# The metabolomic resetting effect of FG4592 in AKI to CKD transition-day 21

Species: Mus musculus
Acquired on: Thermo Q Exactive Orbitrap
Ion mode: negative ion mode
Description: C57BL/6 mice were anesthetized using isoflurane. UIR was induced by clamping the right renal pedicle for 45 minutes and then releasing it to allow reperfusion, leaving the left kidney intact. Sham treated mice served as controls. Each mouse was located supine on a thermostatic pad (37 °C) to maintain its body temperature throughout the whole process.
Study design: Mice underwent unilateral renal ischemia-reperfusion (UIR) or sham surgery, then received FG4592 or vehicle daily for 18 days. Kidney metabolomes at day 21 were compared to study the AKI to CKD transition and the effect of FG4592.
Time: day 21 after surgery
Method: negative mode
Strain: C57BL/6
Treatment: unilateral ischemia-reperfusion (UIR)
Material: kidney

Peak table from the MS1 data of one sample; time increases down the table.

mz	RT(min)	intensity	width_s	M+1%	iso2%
164.956	1.50	2.8e5	10	-	-
288.954	1.50	2.4e5	6	-	-
283.104	1.50	2.4e5	9	-	-
372.915	1.50	2.0e5	6	-	-
231.098	1.50	1.7e5	8	-	-
270.901	1.50	1.2e5	6	-	-
104.952	1.50	1.2e5	7	-	-
434.856	1.52	5.9e5	6	-	-
207.050	1.52	5.9e5	13	-	-
502.844	1.52	5.7e5	6	-	-
404.863	1.52	5.0e5	6	-	-
229.059	1.52	4.7e5	6	-	-
388.889	1.52	4.4e5	6	-	-
236.939	1.52	4.0e5	7	-	-
304.927	1.52	4.0e5	6	-	-
198.944	1.52	3.7e5	6	-	-
146.081	1.52	3.7e5	6	-	-
418.882	1.52	3.2e5	6	-	-
264.109	1.52	3.1e5	4	-	-
456.876	1.52	2.7e5	6	-	-
220.965	1.52	2.5e5	6	-	-
334.920	1.52	2.4e5	6	-	-
164.038	1.52	2.0e5	4	-	-
227.077	1.52	1.7e5	6	-	-
125.023	1.52	1.7e5	20	-	-
375.139	1.52	1.6e5	6	-	-
187.001	1.52	1.4e5	11	-	-
255.073	1.52	9.0e4	9	-	-
336.875	1.54	5.3e5	7	-	-
252.914	1.54	3.5e5	6	-	-
152.977	1.54	1.2e5	6	-	-
180.930	1.54	1.2e5	7	-	-
155.045	1.54	9.8e4	30	-	-
307.151	1.57	4.8e5	13	16	-
325.054	1.57	3.4e5	6	-	-
221.066	1.57	2.3e5	5	-	-
341.027	1.57	2.0e5	5	-	-
293.136	1.57	1.7e5	10	-	-
308.117	1.57	1.6e5	7	-	-
369.044	1.57	1.4e5	6	-	-
176.043	1.57	1.1e5	6	-	-
260.021	1.57	8.4e4	8	-	-
122.023	1.59	5.4e5	69	-	-
220.082	1.59	5.3e5	11	-	-
337.095	1.59	5.1e5	9	-	-
334.126	1.59	4.7e5	4	-	-
155.058	1.59	3.7e5	6	-	-
310.115	1.59	3.6e5	6	-	-
239.077	1.59	2.7e5	10	-	-
189.087	1.59	2.6e5	4	-	-
112.050	1.59	2.0e5	25	-	-
336.099	1.59	1.3e5	6	-	-
253.093	1.59	1.2e5	4	-	-
340.125	1.59	7.8e4	6	-	-
303.084	1.59	6.8e4	8	-	-
136.050	1.59	6.7e4	6	-	-
353.168	1.59	5.4e4	9	-	-
112.014	1.59	5.1e4	95	-	-
377.168	1.62	5.1e5	6	-	-
415.140	1.62	3.3e5	9	-	-
133.049	1.62	2.8e5	9	-	-
217.082	1.62	2.6e5	5	-	-
147.065	1.62	2.5e5	15	-	-
137.034	1.62	2.4e5	9	-	-
156.077	1.62	2.2e5	9	-	-
225.099	1.62	1.9e5	5	-	-
188.103	1.62	1.9e5	5	-	-
188.056	1.62	1.9e5	5	-	-
174.101	1.62	1.8e5	9	-	-
115.919	1.62	1.6e5	6	-	-
158.045	1.62	1.3e5	9	-	-
204.087	1.62	1.1e5	14	-	-
227.103	1.62	9.1e4	14	-	-
208.082	1.62	6.1e4	12	-	-
89.020	1.62	4.7e4	8	-	-
353.157	1.64	5.4e5	5	-	-
316.115	1.64	4.3e5	9	12	-
413.124	1.64	4.3e5	5	-	-
132.065	1.64	4.1e5	11	7	-
91.002	1.64	3.9e5	9	-	-
187.108	1.64	3.8e5	5	-	-
335.158	1.64	3.6e5	8	13	-
252.120	1.64	3.5e5	8	-	-
258.057	1.64	3.3e5	6	-	-
146.081	1.64	2.8e5	8	-	-
378.122	1.64	2.5e5	6	-	-
141.066	1.64	2.4e5	8	-	-
410.148	1.64	2.1e5	8	-	-
453.191	1.64	2.1e5	6	-	-
255.987	1.64	2.0e5	8	-	-
260.072	1.64	1.7e5	6	-	-
210.098	1.64	1.6e5	9	-	-
381.152	1.64	1.5e5	6	-	-
174.040	1.64	1.5e5	8	-	-
349.126	1.64	1.5e5	5	-	-
234.062	1.64	1.1e5	5	-	-
206.114	1.64	9.9e4	6	-	-
452.194	1.64	5.6e4	6	-	-
245.125	1.64	5.2e4	6	-	-
193.071	1.64	4.8e4	12	-	-
